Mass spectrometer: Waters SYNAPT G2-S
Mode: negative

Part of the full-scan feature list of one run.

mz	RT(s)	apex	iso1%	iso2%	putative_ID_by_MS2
399.126	400	4.8e3	-	-
409.185	400	3.7e3	-	-
387.111	400	2.9e3	-	-
608.342	400	2.8e3	-	-
155.108	400	2.6e3	-	-
281.138	400	2.4e3	-	-
181.123	400	1.9e3	-	-
315.180	400	1.9e3	-	-
526.245	403	1.2e5	27	15
305.159	403	4.1e4	-	-
427.195	403	3.4e4	22	-
415.196	403	2.4e4	22	-
227.128	403	1.7e4	-	-
461.219	403	1.5e4	-	-
249.111	403	1.1e4	-	-
622.320	403	8.0e3	-	-
300.127	403	7.7e3	-	-
469.169	403	4.7e3	-	-
495.183	403	4.5e3	-	-
462.284	403	4.4e3	26	-
465.175	403	3.9e3	-	-
528.286	403	2.7e3	-	-
405.211	403	2.5e3	-	-
507.220	403	2.3e3	-	-
481.205	407	6.0e4	-	-
435.222	407	3.3e4	-	-
271.154	407	1.3e4	-	-
269.139	407	7.9e3	-	-
511.253	407	7.7e3	-	-
457.205	407	7.1e3	20	-
293.136	407	4.3e3	-	-
267.160	407	2.7e3	-	-
441.175	407	2.4e3	-	-
349.201	407	2.0e3	-	-
519.315	407	1.9e3	-	-
331.175	412	1.1e5	-	-	C16H27O7-
565.299	412	3.0e4	31	-
367.138	412	1.7e4	-	-
477.232	412	8.4e3	-	-
459.221	412	6.1e3	-	-
